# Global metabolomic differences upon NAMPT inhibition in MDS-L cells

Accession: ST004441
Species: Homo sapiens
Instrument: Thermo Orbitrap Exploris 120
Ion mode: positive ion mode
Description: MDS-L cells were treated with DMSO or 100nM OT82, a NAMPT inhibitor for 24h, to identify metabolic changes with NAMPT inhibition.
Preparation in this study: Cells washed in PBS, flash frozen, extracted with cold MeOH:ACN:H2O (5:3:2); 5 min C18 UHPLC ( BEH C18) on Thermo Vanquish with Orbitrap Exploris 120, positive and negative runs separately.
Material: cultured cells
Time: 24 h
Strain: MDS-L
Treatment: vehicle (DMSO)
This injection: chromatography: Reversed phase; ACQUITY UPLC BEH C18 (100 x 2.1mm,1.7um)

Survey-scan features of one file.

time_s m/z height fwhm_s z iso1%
251 258.886 1.1e5 11 - -
251 177.975 7.5e4 2 - -
251 189.980 7.4e4 3 - -
251 251.929 5.4e4 3 - -
251 147.970 4.2e5 10 - -
251 169.977 1.7e5 21 - -
251 217.998 1.3e5 13 - -
251 196.993 1.3e5 1 - -
251 235.960 9.1e4 3 - -
251 96.011 7.6e4 8 - -
251 184.989 7.1e4 10 - -
251 103.956 6.7e4 3 - -
251 179.991 4.8e4 2 - -
251 119.517 1.0e5 6 - -
251 363.790 8.8e4 6 - -
251 128.971 7.2e4 5 - -
251 188.458 6.1e4 6 - -
251 288.889 4.5e4 2 - -
251 98.500 4.0e4 3 - -
251 178.086 3.9e4 8 - -
252 227.983 2.0e5 13 - -
252 69.495 8.7e4 4 - -
252 189.008 5.6e4 15 - -
252 137.037 5.0e4 2 - -
252 381.800 4.9e4 3 - -
252 109.970 3.8e4 2 - -
252 274.901 9.8e4 6 - -
252 130.979 9.3e4 4 - -
252 173.985 9.0e4 16 - -
252 140.981 8.2e4 4 - -
252 173.978 7.9e4 8 - -
252 320.884 6.8e4 2 - -
252 295.871 6.2e4 11 - -
252 329.919 4.7e4 2 - -
252 135.907 4.5e4 2 - -
252 326.937 4.4e4 2 - -
252 112.520 3.1e5 7 - -
252 113.029 1.7e5 3 - -
252 92.522 8.4e4 2 - -
252 145.990 6.9e4 7 - -
252 104.030 5.8e4 3 - -
252 167.986 3.7e4 4 - -
253 294.863 1.1e5 9 - -
253 126.987 8.9e4 6 - -
253 92.504 6.4e4 9 - -
253 98.487 4.6e4 3 - -
253 143.959 1.3e5 2 - -
253 103.039 7.9e4 7 - -
253 201.008 6.8e4 10 - -
253 89.003 6.7e4 6 - -
253 79.997 6.3e4 3 - -
253 146.081 5.7e4 2 - -
253 269.211 4.7e4 3 - -
253 173.956 4.0e4 2 - -
253 119.029 3.5e5 2 - -
253 98.016 2.4e5 4 - -
253 448.291 9.3e4 21 - -
253 78.500 9.1e4 2 - -
253 306.892 7.3e4 3 - -
253 356.955 7.0e4 4 - -
253 371.446 6.8e4 2 - -
253 160.984 5.8e4 5 - -
253 194.118 5.7e4 3 - -
253 271.895 5.6e4 4 - -
253 150.988 4.7e4 2 - -
253 301.976 7.0e4 4 - -
253 131.022 3.8e4 2 - -
253 253.216 3.7e4 2 - -
254 156.966 4.1e5 24 - -
254 165.994 1.0e5 4 - -
254 83.039 6.4e4 11 - -
254 133.927 4.1e4 1 - -
254 104.071 3.8e4 4 - -
254 197.992 1.3e5 12 - -
254 170.488 9.9e4 14 - -
254 88.023 6.9e4 3 - -
254 359.938 6.4e4 5 - -
254 106.022 5.9e4 4 - -
254 163.491 5.5e4 4 - -
254 97.992 5.5e4 6 - -
254 154.475 5.5e4 2 - -
254 83.517 5.3e4 3 - -
254 238.928 5.2e4 2 - -
254 139.018 4.3e4 2 - -
254 77.500 3.8e4 2 - -
254 284.911 3.5e4 3 - -
254 119.029 2.6e5 1 - -
254 133.975 1.3e5 5 - -
254 290.913 6.2e4 7 - -
254 391.285 5.6e4 8 - -
254 96.045 4.0e4 2 - -
255 105.520 4.7e5 3 - -
255 112.021 6.2e4 4 - -
255 87.505 5.1e4 4 - -
255 179.991 4.1e4 8 - -
255 508.828 3.7e4 4 - -
255 173.960 3.5e4 2 - -
255 190.004 8.6e4 4 - -
255 111.023 1.3e5 2 - -
255 74.060 6.9e4 6 - -
255 98.500 6.2e4 6 - -
255 119.029 2.0e5 2 - -
256 118.030 7.6e4 8 - -
256 188.457 6.4e4 3 - -
256 74.032 3.9e4 2 - -
256 441.189 6.8e4 6 - -
256 154.486 3.7e4 3 - -
256 187.960 7.5e4 11 - -
256 130.979 5.0e4 2 - -
256 134.973 4.9e4 17 - -
256 275.960 3.1e4 2 - -
257 168.484 5.4e4 1 - -
257 186.076 5.3e4 5 - -
257 177.975 4.8e4 7 - -
257 98.487 4.1e4 2 - -
257 137.964 4.0e4 3 - -
257 156.065 3.7e4 4 - -
257 156.994 3.2e4 2 - -
257 172.991 9.2e4 3 - -
257 102.553 5.8e4 8 - -
257 365.194 5.0e4 13 - -
257 204.088 4.3e4 2 - -
257 201.976 4.0e4 2 - -
257 102.010 3.9e4 2 - -
257 208.944 5.5e4 3 - -
257 278.897 5.1e4 2 - -
257 280.961 4.6e4 2 - -
257 536.166 4.1e4 2 - -
257 162.967 3.5e4 3 - -
257 142.956 3.3e4 2 - -
257 145.930 3.2e4 2 - -
257 149.988 1.8e5 2 - -
257 78.999 1.4e5 3 - -
257 142.978 4.0e4 2 - -
257 194.982 3.3e4 3 - -
258 89.011 1.4e5 6 - -
258 190.988 6.8e4 2 - -
258 114.526 5.9e4 2 - -
258 87.505 5.7e4 5 - -
258 199.996 4.9e4 2 - -
258 114.092 4.8e4 3 - -
258 117.538 4.0e4 2 - -
258 98.537 3.1e4 8 - -
258 302.916 3.7e4 2 - -
258 91.543 3.6e4 3 - -
258 101.012 1.3e5 2 - -
258 101.020 5.7e4 6 - -
258 318.908 5.3e4 9 - -
258 299.258 5.2e4 3 - -
258 115.968 4.1e4 2 - -
258 130.979 4.0e4 2 - -
258 252.937 3.9e4 4 - -
258 69.994 5.3e4 7 - -
258 271.895 2.7e4 1 - -
259 100.014 2.5e5 5 - -
259 203.086 2.1e5 16 - -
259 138.495 5.7e4 3 - -
259 249.970 4.9e4 4 - -
259 169.002 3.5e4 4 - -
259 170.081 3.9e4 5 - -
259 272.902 3.9e4 6 - -
259 330.916 3.1e4 3 - -
259 314.850 2.8e4 3 - -
259 92.014 5.7e4 3 - -
259 301.976 5.0e4 4 - -
259 196.997 4.5e4 6 - -
259 135.945 4.3e4 9 - -
259 326.937 3.0e4 3 - -
260 133.975 1.1e5 5 - -
260 306.892 4.2e4 9 - -
260 91.025 3.0e4 3 - -
260 143.959 1.2e5 5 - -
260 117.982 3.0e4 3 - -
260 131.162 2.9e4 1 - -
260 119.517 6.8e4 4 - -
260 96.515 6.4e4 4 - -
260 89.003 5.9e4 4 - -
260 179.064 4.3e4 7 - -
260 77.501 2.6e4 4 - -
260 127.039 3.9e5 22 - -
260 69.495 4.6e4 3 - -
260 110.009 4.3e4 3 - -
261 213.983 3.9e4 2 - -
261 271.895 3.0e4 2 - -
261 138.980 8.5e4 3 - -
261 200.991 4.9e4 2 - -
261 98.501 4.5e4 5 - -
261 118.029 4.2e4 2 - -
261 99.034 3.8e4 1 - -
261 78.999 1.0e5 2 - -
261 119.517 4.1e4 4 - -
261 275.960 3.6e4 8 - -
261 175.942 3.3e4 2 - -
261 359.938 2.9e4 2 - -
261 243.159 2.8e4 8 - -
261 111.985 3.1e4 2 - -
261 360.442 2.9e4 2 - -
261 129.018 2.5e4 2 - -
262 113.029 1.0e5 7 - -
262 133.927 4.4e4 14 - -
262 120.027 3.5e4 9 - -
262 155.070 3.4e4 2 - -
262 391.285 3.1e4 2 - -
262 253.216 3.1e4 3 - -
262 160.965 3.0e4 3 - -
262 114.967 1.6e5 8 - -
262 249.957 4.1e4 3 - -
262 137.964 3.7e4 5 - -
262 102.010 2.8e4 3 - -
262 183.101 2.7e4 3 - -
262 138.495 4.6e4 2 - -
262 98.524 3.7e4 4 - -
262 93.004 3.7e4 5 - -
262 92.006 3.4e4 1 - -
262 295.871 3.3e4 4 - -
262 191.001 6.7e4 5 - -
262 112.022 4.2e4 1 - -
262 114.066 3.5e4 2 - -
262 81.045 3.1e4 2 - -
262 607.924 2.9e4 8 - -
263 94.547 6.0e4 3 - -
263 117.028 4.1e4 4 - -
263 166.004 3.6e4 4 - -
263 163.060 3.6e4 2 - -
263 277.860 3.3e4 9 - -
263 339.860 3.0e4 3 - -
263 279.159 2.9e4 2 - -
263 317.900 2.8e4 5 - -
263 196.017 3.0e4 4 - -
263 417.212 2.6e4 2 - -
263 156.066 2.5e4 1 - -
263 270.619 4.5e4 5 - -
263 193.999 3.6e4 5 - -
263 89.003 3.1e4 3 - -
264 97.040 3.5e4 3 - -
264 79.997 5.0e4 8 - -
264 115.050 2.7e4 3 - -
264 100.014 2.0e5 1 - -
264 119.029 1.5e5 6 - -
264 350.933 4.2e4 3 - -
264 131.162 3.9e4 2 - -
264 261.491 3.3e4 9 - -
264 91.543 3.1e4 2 - -
264 252.937 3.1e4 3 - -
264 86.506 3.1e4 3 - -
264 118.030 2.9e4 3 - -
264 159.958 2.8e4 4 - -
264 143.959 9.6e4 1 - -
264 83.086 5.4e4 12 - -
264 196.997 3.8e4 9 - -
264 69.495 3.5e4 2 - -
264 117.982 3.3e4 4 - -
264 169.002 2.6e4 2 - -
265 103.039 7.8e4 9 - -
265 91.025 3.0e4 8 - -
265 87.506 4.3e4 2 - -
265 296.860 3.0e4 5 - -
265 167.999 3.8e5 8 - -
265 100.014 2.4e5 2 - -
265 98.016 9.4e4 5 - -
265 354.932 3.9e4 11 - -
265 127.075 2.9e4 2 - -
265 157.086 2.6e4 7 - -
265 179.493 5.2e4 5 - -
265 119.517 3.7e4 5 - -
265 173.081 3.1e4 2 - -
266 91.505 2.3e5 1 - -
266 86.060 3.3e4 5 - -
266 179.991 3.2e4 26 - -
266 153.993 3.1e4 3 - -
266 143.959 8.1e4 3 - -
266 106.022 2.7e4 5 - -
266 101.079 2.6e4 4 - -
267 112.520 1.3e5 3 - -
267 160.965 3.1e4 19 - -
267 139.075 2.6e4 2 - -
267 86.506 2.5e4 2 - -
267 115.964 4.1e5 8 - -
267 119.536 3.3e4 10 - -
267 391.285 2.8e4 10 - -
267 279.159 2.7e4 2 - -
267 120.027 2.5e4 1 - -
267 96.011 4.0e4 2 - -
267 117.028 3.0e4 4 - -
267 112.021 4.7e4 7 - -
267 94.547 2.8e4 7 - -
268 101.012 8.4e4 2 - -
268 158.972 2.6e4 8 - -
268 139.041 2.6e4 2 - -
268 99.034 4.0e4 4 - -
268 163.984 4.0e4 4 - -
268 124.978 2.6e4 3 - -
268 142.050 2.5e4 4 - -
268 96.515 4.2e4 3 - -
268 122.964 3.0e4 5 - -
268 206.938 2.7e4 2 - -
269 155.987 2.7e4 3 - -
269 290.913 2.5e4 3 - -
269 194.982 3.3e4 5 - -
269 98.016 8.5e4 4 - -
269 181.996 8.3e4 3 - -
269 94.546 4.3e4 6 - -
269 189.070 3.1e4 3 - -
269 233.470 3.0e4 4 - -
269 166.086 2.5e4 11 - -
269 96.011 2.4e4 2 - -
270 162.076 2.6e4 9 - -
270 90.507 4.6e5 1 - -
270 119.957 3.1e4 3 - -
270 158.986 9.8e4 9 - -
270 236.957 3.4e4 17 - -
270 161.096 3.1e4 8 - -
271 231.916 3.0e4 8 - -
271 101.012 7.3e4 2 - -
271 97.534 2.9e4 8 - -
271 149.023 2.5e4 7 - -
271 137.964 2.4e4 8 - -
271 156.991 1.8e5 2 - -
271 370.355 3.0e4 3 - -
271 371.950 2.8e4 3 - -
271 96.553 2.7e4 6 - -
271 84.960 2.8e4 7 - -
271 78.500 2.5e4 5 - -
272 200.991 3.0e4 3 - -
272 138.055 2.8e4 6 - -
272 117.982 2.7e4 5 - -
272 159.006 2.7e4 9 - -
272 101.012 9.1e4 3 - -
272 350.933 3.8e4 6 - -
272 87.505 3.0e4 8 - -
272 119.517 2.9e4 4 - -
272 89.002 3.2e4 8 - -
273 105.520 2.2e5 2 - -
273 113.029 4.6e4 4 - -
273 120.027 3.1e4 1 - -
273 331.284 2.6e4 4 - -
273 112.520 9.3e4 2 - -
273 306.892 2.6e4 5 - -
273 214.004 3.2e4 5 - -
273 120.026 2.6e4 2 - -
274 173.081 3.6e4 16 - -
274 87.506 3.3e4 11 - -
274 151.937 2.4e4 6 - -
274 181.996 7.3e4 5 - -
274 417.212 3.3e4 3 - -
274 100.932 2.4e4 5 - -
274 98.016 5.2e4 8 - -
275 112.520 8.1e4 5 - -
275 101.079 2.7e4 8 - -
275 101.012 8.3e4 2 - -
275 200.991 2.9e4 3 - -
275 90.028 2.6e4 2 - -
276 175.942 5.9e4 2 - -
276 113.029 5.6e4 1 - -
276 255.376 3.8e4 4 - -
276 120.027 3.6e4 4 - -
276 78.500 2.9e4 6 - -
276 114.027 2.7e4 5 - -
276 296.860 2.5e4 2 - -
276 72.937 2.5e4 4 - -
276 68.993 3.8e5 7 - -
276 125.530 3.2e4 9 - -
276 270.887 2.7e4 6 - -
276 350.933 2.6e4 2 - -
277 140.070 2.8e4 8 - -
277 119.029 8.3e4 4 - -
277 133.927 2.8e4 14 - -
277 70.013 3.7e5 9 - -
277 113.029 4.0e4 2 - -
277 141.055 2.6e4 2 - -
277 233.470 3.1e4 11 - -
278 172.097 3.4e4 15 - -
278 91.028 1.5e5 7 - -
278 247.468 3.6e4 3 - -
279 243.159 2.7e4 9 - -
279 140.069 2.6e4 5 - -
279 69.994 3.0e4 5 - -
280 119.014 3.1e4 3 - -
280 119.029 5.3e4 1 - -
280 200.991 3.0e4 5 - -
280 199.169 2.9e4 3 - -
280 293.855 2.5e4 6 - -
280 101.012 7.7e4 4 - -
280 331.284 2.6e4 8 - -
280 155.967 2.5e4 3 - -
281 68.993 2.6e5 2 - -
281 100.033 2.9e4 14 - -
281 78.500 2.5e4 2 - -
281 112.519 6.5e4 3 - -
281 172.996 3.4e4 4 - -
281 217.998 2.6e4 8 - -
281 129.018 2.6e4 5 - -
282 68.993 2.5e5 2 - -
282 175.942 7.6e4 3 - -
282 74.531 2.6e4 3 - -
282 119.029 5.7e4 3 - -
282 88.503 2.9e4 12 - -
282 97.534 2.6e4 7 - -
282 86.097 2.7e4 13 - -
283 140.070 2.6e4 6 - -
